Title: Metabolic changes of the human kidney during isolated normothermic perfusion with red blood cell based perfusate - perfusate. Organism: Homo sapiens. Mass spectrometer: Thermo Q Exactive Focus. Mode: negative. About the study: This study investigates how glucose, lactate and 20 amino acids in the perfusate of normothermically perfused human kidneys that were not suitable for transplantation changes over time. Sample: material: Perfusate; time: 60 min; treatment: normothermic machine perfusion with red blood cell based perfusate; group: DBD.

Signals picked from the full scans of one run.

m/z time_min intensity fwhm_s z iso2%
415.146 1.27 3.5e4 13 - -
222.113 1.27 3.8e4 4 - -
221.104 1.28 2.2e5 74 - -
388.155 1.28 4.7e4 5 - -
91.022 1.30 2.4e5 6 - -
316.074 1.30 1.2e5 15 - -
367.212 1.30 8.5e4 5 1 -
243.179 1.30 3.3e4 11 - -
206.163 1.31 5.7e4 15 - -
194.082 1.31 4.2e4 5 - -
253.075 1.31 4.1e4 13 - -
219.138 1.31 3.5e4 4 - -
447.082 1.32 4.6e4 7 - -
360.047 1.32 4.1e4 3 - -
163.113 1.32 1.2e5 3 - -
166.993 1.32 7.7e4 11 - -
227.014 1.32 3.3e4 9 - -
398.353 1.32 3.1e4 10 - -
417.322 1.33 1.3e5 12 - -
232.992 1.33 1.2e5 16 - -
193.123 1.33 5.1e4 5 - -
415.306 1.33 3.8e4 8 - -
237.150 1.33 3.6e4 10 - -
300.079 1.33 3.5e4 3 - -
299.080 1.33 2.3e5 5 - -
176.983 1.33 1.1e5 71 - -
161.097 1.33 5.3e4 3 - -
224.032 1.34 4.2e4 6 - -
259.028 1.35 2.4e5 14 - -
179.071 1.35 9.1e4 12 - -
161.935 1.35 4.3e4 27 - -
232.000 1.36 2.4e5 16 - -
242.013 1.36 5.1e4 3 - -
243.009 1.37 1.6e5 4 - -
265.181 1.37 3.6e4 12 - -
153.103 1.38 1.5e5 9 - -
181.992 1.38 1.0e5 4 - -
213.124 1.38 8.8e4 7 - -
368.081 1.38 4.2e4 66 - -
233.000 1.38 3.5e4 9 - -
96.986 1.39 7.9e4 25 - -
213.023 1.39 3.5e4 11 - -
193.087 1.40 1.2e5 8 - -
299.201 1.41 1.2e5 3 1 -
140.009 1.41 3.5e4 15 - -
235.120 1.42 6.1e4 74 - -
150.002 1.42 4.1e4 10 - -
397.351 1.43 2.2e5 13 - -
226.061 1.43 1.9e5 7 1 -
445.084 1.43 1.7e5 17 - -
329.248 1.43 1.2e5 6 1 -
211.046 1.43 1.1e5 6 - -
242.176 1.43 2.2e5 13 - -
161.097 1.43 4.4e4 3 - -
433.084 1.43 4.1e4 15 - -
103.040 1.43 3.9e4 69 - -
148.906 1.43 3.3e4 8 - -
213.114 1.43 3.2e4 4 - -
271.984 1.43 3.1e4 9 - -
196.912 1.43 3.0e4 5 - -
119.947 1.44 8.0e4 70 - -
267.054 1.44 5.3e4 16 - -
285.065 1.45 9.4e4 7 - -
373.062 1.45 9.3e4 15 - -
452.072 1.45 7.2e4 5 - -
521.082 1.45 6.5e4 9 - -
232.059 1.45 5.6e4 5 - -
205.087 1.46 2.1e5 6 - -
389.290 1.46 2.1e5 11 1 -
281.372 1.46 8.4e4 4 - -
141.067 1.46 3.8e4 71 - -
361.235 1.46 7.3e4 4 - -
167.044 1.46 5.8e4 7 - -
344.269 1.46 4.9e4 3 - -
376.073 1.46 4.3e4 5 - -
282.995 1.46 4.1e4 3 - -
255.055 1.46 3.5e4 2 - -
121.944 1.46 3.4e4 17 - -
130.957 1.46 3.3e4 32 - -
246.075 1.47 2.3e5 3 2 -
91.022 1.47 2.2e5 7 - -
240.064 1.47 1.7e5 3 - -
207.139 1.47 1.1e5 13 - -
211.134 1.47 9.2e4 10 - -
152.043 1.47 8.8e4 11 - -
524.111 1.47 5.5e4 5 - -
143.008 1.47 5.0e4 10 - -
161.072 1.47 4.9e4 59 - -
381.373 1.47 4.8e4 4 - -
522.082 1.47 3.5e4 2 - -
110.044 1.47 3.2e4 5 - -
212.002 1.47 2.5e5 5 - -
141.011 1.47 1.6e5 10 - -
167.836 1.47 9.8e4 18 - -
411.384 1.47 8.6e4 4 - -
568.333 1.47 8.3e4 3 - -
521.315 1.47 7.9e4 4 - -
446.085 1.47 7.3e4 16 - -
331.264 1.47 7.0e4 6 - -
378.052 1.47 6.2e4 3 - -
567.534 1.47 6.0e4 1 - -
399.219 1.47 5.5e4 3 - -
375.078 1.47 5.0e4 2 - -
519.299 1.47 4.9e4 2 - -
463.095 1.47 4.6e4 4 - -
147.056 1.47 4.5e4 8 - -
395.389 1.47 3.7e4 9 - -
329.269 1.48 2.1e5 4 - -
318.228 1.48 2.0e5 4 - -
230.012 1.48 1.4e5 8 - -
100.933 1.48 1.4e5 7 - -
449.312 1.48 1.2e5 3 - -
295.264 1.48 1.2e5 5 - -
454.051 1.48 1.2e5 3 - -
381.173 1.48 1.1e5 3 - -
188.986 1.48 9.1e4 21 - -
243.036 1.48 7.8e4 10 - -
297.280 1.48 7.8e4 4 - -
449.042 1.48 7.3e4 3 - -
383.189 1.48 6.3e4 2 - -
270.088 1.48 5.7e4 23 - -
180.078 1.48 5.6e4 73 - -
317.224 1.48 5.3e4 3 - -
317.072 1.48 4.2e4 5 - -
380.032 1.48 2.5e5 3 - -
375.220 1.48 2.5e5 3 - -
389.076 1.48 2.2e5 6 1 27
563.504 1.48 2.0e5 2 1 -
539.505 1.48 1.9e5 2 1 -
447.296 1.48 1.7e5 4 - -
565.520 1.48 1.7e5 3 1 -
286.202 1.48 1.7e5 4 - -
387.097 1.48 1.6e5 8 1 36
375.023 1.48 1.5e5 4 - -
363.251 1.48 1.5e5 5 - -
448.064 1.48 1.5e5 5 - -
301.060 1.48 1.4e5 5 - -
169.050 1.48 1.3e5 9 - -
561.488 1.48 1.2e5 2 - -
242.038 1.48 1.2e5 5 - -
125.061 1.48 1.2e5 9 - -
365.267 1.48 1.1e5 5 - -
226.181 1.48 1.1e5 5 - -
181.036 1.48 1.1e5 5 - -
339.254 1.48 1.0e5 4 - -
239.023 1.48 1.0e5 9 - -
169.834 1.48 9.5e4 70 - -
397.368 1.48 8.2e4 2 - -
227.997 1.48 8.1e4 3 - -
319.152 1.48 7.8e4 32 - -
559.471 1.48 7.0e4 2 - -
445.280 1.48 6.5e4 3 - -
344.244 1.48 6.2e4 4 - -
357.067 1.48 5.7e4 15 - -
397.331 1.48 5.3e4 5 - -
117.919 1.48 5.0e4 6 - -
157.976 1.48 4.5e4 5 - -
301.005 1.49 2.5e5 3 - -
298.046 1.49 2.5e5 11 - -
421.281 1.49 2.4e5 2 - -
241.144 1.49 2.3e5 4 - -
359.047 1.49 2.1e5 6 - -
233.154 1.49 1.8e5 19 - -
535.473 1.49 1.5e5 2 - -
216.880 1.49 1.2e5 4 - -
449.061 1.49 1.1e5 6 - -
542.317 1.49 1.1e5 2 - -
355.158 1.49 1.1e5 2 - -
357.013 1.49 1.1e5 5 - -
325.238 1.49 1.0e5 4 - -
242.055 1.49 1.0e5 6 - -
144.045 1.49 1.0e5 7 - -
146.025 1.49 9.9e4 25 - -
119.061 1.49 8.9e4 75 - -
495.299 1.49 8.7e4 2 - -
433.011 1.49 8.6e4 4 - -
358.992 1.49 8.1e4 4 - -
376.024 1.49 8.0e4 2 - -
431.032 1.49 7.5e4 5 - -
239.201 1.49 7.4e4 2 - -
150.009 1.49 7.0e4 6 - -
349.204 1.49 6.7e4 1 - -
137.072 1.49 6.5e4 75 - -
235.953 1.49 6.5e4 17 - -
131.061 1.49 5.8e4 71 - -
197.030 1.49 5.6e4 3 - -
151.006 1.49 5.4e4 6 - -
339.214 1.49 5.2e4 2 - -
317.000 1.49 5.0e4 4 - -
441.394 1.49 4.7e4 2 - -
337.235 1.49 2.6e5 3 - -
301.022 1.49 2.3e5 4 - -
536.626 1.49 1.7e5 2 - -
538.642 1.49 1.3e5 2 - -
377.003 1.49 1.2e5 3 - -
534.611 1.49 1.2e5 1 - -
155.071 1.49 1.0e5 4 - -
74.033 1.49 5.9e4 81 - -
223.097 1.50 2.7e5 2 - -
226.007 1.50 1.9e5 5 - -
420.418 1.50 1.9e5 2 - -
313.238 1.50 1.7e5 3 - -
178.880 1.50 1.5e5 18 - -
509.604 1.50 1.3e5 2 - -
349.352 1.50 1.2e5 2 - -
312.379 1.50 1.0e5 2 - -
137.024 1.50 7.7e4 2 - -
555.153 1.50 7.4e4 12 - -
185.082 1.50 6.9e4 5 - -
173.082 1.50 6.6e4 3 - -
211.097 1.50 6.6e4 6 - -
180.879 1.50 5.4e4 20 - -
206.929 1.50 5.0e4 12 - -
370.168 1.50 2.6e5 2 - -
539.431 1.50 2.4e5 2 1 -
238.342 1.50 2.4e5 2 - -
356.170 1.50 2.4e5 2 - -
508.743 1.50 2.2e5 1 - -
225.186 1.50 2.1e5 2 - -
201.149 1.50 1.8e5 2 - -
309.172 1.50 1.7e5 6 - -
241.180 1.50 1.7e5 2 - -
302.984 1.50 1.6e5 2 - -
299.369 1.50 1.5e5 2 - -
248.080 1.50 1.5e5 2 - -
295.227 1.50 1.5e5 2 - -
223.170 1.50 1.4e5 2 - -
463.342 1.50 1.3e5 2 - -
449.364 1.50 1.3e5 2 - -
236.105 1.50 1.3e5 2 - -
183.139 1.50 1.3e5 2 - -
495.405 1.50 1.3e5 2 - -
370.060 1.50 1.3e5 13 - -
215.165 1.50 1.2e5 2 - -
243.196 1.50 1.2e5 2 - -
167.107 1.50 1.2e5 2 - -
169.087 1.50 1.1e5 11 - -
541.456 1.50 1.1e5 2 - -
138.019 1.50 1.1e5 21 - -
425.363 1.50 1.1e5 2 - -
447.133 1.50 9.5e4 2 - -
197.154 1.50 9.2e4 3 - -
221.154 1.50 9.2e4 1 - -
155.107 1.50 8.5e4 2 - -
335.367 1.50 8.3e4 2 - -
250.342 1.50 7.9e4 2 - -
249.150 1.50 7.8e4 1 - -
195.139 1.50 7.7e4 5 - -
391.285 1.50 7.5e4 2 - -
229.144 1.50 7.2e4 2 - -
433.165 1.50 7.1e4 2 - -
287.222 1.50 7.0e4 2 - -
483.368 1.50 6.8e4 1 - -
257.175 1.50 6.7e4 2 - -
249.186 1.50 5.8e4 2 - -
511.400 1.50 5.8e4 2 - -
453.175 1.50 5.8e4 1 - -
303.039 1.50 5.2e4 4 - -
237.149 1.50 5.0e4 2 - -
303.145 1.50 5.0e4 5 - -
273.134 1.50 4.7e4 2 - -
467.374 1.51 2.5e5 2 1 -
213.149 1.51 2.5e5 2 - -
445.332 1.51 1.9e5 2 1 -
311.222 1.51 1.8e5 2 - -
244.137 1.51 1.8e5 2 - -
465.358 1.51 1.6e5 2 - -
537.415 1.51 1.6e5 2 1 -
447.348 1.51 1.6e5 2 - -
145.050 1.51 1.3e5 2 - -
222.315 1.51 1.3e5 2 - -
254.622 1.51 1.2e5 2 - -
591.461 1.51 1.1e5 2 - -
239.165 1.51 1.1e5 2 - -
143.071 1.51 1.0e5 5 - -
150.056 1.51 9.7e4 30 - -
575.467 1.51 9.5e4 2 - -
519.406 1.51 9.4e4 2 - -
183.102 1.51 8.8e4 3 - -
221.082 1.51 8.6e4 3 - -
302.143 1.51 8.4e4 2 - -
573.451 1.51 8.2e4 2 - -
416.156 1.51 8.0e4 2 - -
258.152 1.51 7.7e4 2 - -
271.155 1.51 7.5e4 1 - -
439.343 1.51 7.5e4 2 - -
521.421 1.51 7.4e4 2 - -
343.212 1.51 7.4e4 2 - -
517.389 1.51 7.4e4 2 - -
348.103 1.51 7.1e4 14 - -
167.057 1.51 6.6e4 17 - -
437.327 1.51 6.0e4 2 - -
243.160 1.51 5.7e4 2 - -
371.243 1.51 5.6e4 1 - -
263.318 1.51 5.5e4 1 - -
205.123 1.51 5.4e4 1 - -
173.118 1.52 8.8e4 3 - -
406.021 1.52 8.0e4 2 - -
217.144 1.52 6.8e4 3 - -
147.066 1.52 5.9e4 15 - -
325.201 1.52 4.8e4 3 - -
123.022 1.52 4.4e4 3 - -
75.009 1.52 1.1e5 7 - -
96.976 1.52 7.0e4 8 - -
287.081 1.53 1.3e5 13 - -
117.056 1.53 4.3e4 21 - -
143.008 1.53 3.4e4 7 - -
288.074 1.54 1.5e5 14 - -
695.310 1.54 3.4e4 6 - -
99.006 1.55 1.4e5 15 - -
308.060 1.55 9.9e4 13 - -
125.900 1.55 6.9e4 3 - -
213.124 1.55 5.1e4 11 - -
117.019 1.55 5.0e4 16 - -
98.972 1.55 4.9e4 8 - -
392.042 1.55 4.1e4 7 - -
164.056 1.55 6.3e4 21 - -
349.098 1.55 4.7e4 11 - -
100.985 1.55 3.1e4 6 - -
137.035 1.56 1.1e5 15 - -
214.047 1.56 5.5e4 4 - -
169.025 1.56 4.4e4 10 - -
167.983 1.56 3.5e4 13 - -
146.908 1.57 1.7e5 11 - -
183.934 1.57 1.3e5 17 - -
186.077 1.57 8.1e4 23 - -
143.021 1.57 6.5e4 18 - -
83.025 1.57 4.7e4 14 - -
147.004 1.57 3.9e4 17 - -
123.902 1.58 2.2e5 21 - -
159.869 1.58 9.9e4 15 - -
125.900 1.58 8.2e4 10 - -
173.009 1.58 5.7e4 14 - -
181.009 1.58 5.4e4 14 - -
168.050 1.58 4.7e4 15 - -
224.803 1.58 4.4e4 14 - -
116.071 1.58 4.4e4 23 - -
101.981 1.58 3.9e4 10 - -
332.083 1.58 1.0e5 19 - -
156.998 1.58 7.3e4 9 - -
148.906 1.58 7.2e4 12 - -
181.917 1.58 5.7e4 11 - -
304.078 1.58 5.5e4 11 - -
166.993 1.58 3.0e4 8 - -
179.918 1.59 1.2e5 13 - -
127.897 1.59 4.0e4 20 - -
254.961 1.59 3.4e4 14 - -
156.991 1.60 2.4e5 22 - -
147.946 1.60 6.4e4 10 - -
145.098 1.60 3.4e4 10 - -
232.979 1.60 3.9e4 17 - -
114.020 1.60 3.6e4 18 - -
111.000 1.60 3.0e4 23 - -
368.081 1.61 1.5e5 14 - -
123.027 1.61 4.4e4 13 - -
173.072 1.62 6.2e4 29 - -
154.947 1.62 3.5e4 11 - -
143.991 1.62 3.1e4 15 - -
428.102 1.63 7.7e4 14 - -
160.914 1.63 3.8e4 15 - -
221.082 1.63 3.2e4 8 - -
199.823 1.63 7.1e4 8 - -
217.878 1.63 4.7e4 13 - -
143.035 1.63 4.0e4 19 - -
123.012 1.63 3.7e4 18 - -
183.015 1.64 1.2e5 19 - -
244.897 1.64 4.3e4 8 - -
169.849 1.64 3.8e4 12 - -
142.095 1.64 3.7e4 7 - -
215.092 1.64 3.6e4 17 - -
226.801 1.64 2.9e4 13 - -
180.813 1.64 1.1e5 13 - -
416.156 1.64 5.6e4 4 - -
306.013 1.64 4.9e4 14 - -
305.160 1.64 4.8e4 7 - -
113.097 1.65 1.8e5 6 - -
121.039 1.65 1.1e5 28 - -
159.048 1.65 1.1e5 5 - -
201.821 1.65 9.8e4 10 - -
406.021 1.65 8.7e4 8 - -
142.917 1.65 7.2e4 18 - -
226.065 1.65 3.2e4 7 - -
205.105 1.65 3.1e4 5 - -
242.176 1.66 2.1e5 7 - -
113.022 1.66 1.2e5 16 - -
360.115 1.66 9.5e4 17 - -
235.973 1.66 5.3e4 17 - -
213.110 1.66 4.9e4 6 - -
199.061 1.66 4.0e4 15 - -
244.119 1.66 3.9e4 6 - -
119.000 1.66 3.4e4 17 - -
186.121 1.66 3.4e4 7 - -
311.222 1.66 3.3e4 8 - -
615.174 1.66 3.0e4 8 - -
101.024 1.66 1.1e5 20 - -
201.113 1.66 7.4e4 8 - -
239.092 1.66 4.0e4 11 - -
203.819 1.66 3.4e4 7 - -
197.031 1.66 3.4e4 5 - -
163.076 1.66 3.1e4 5 - -
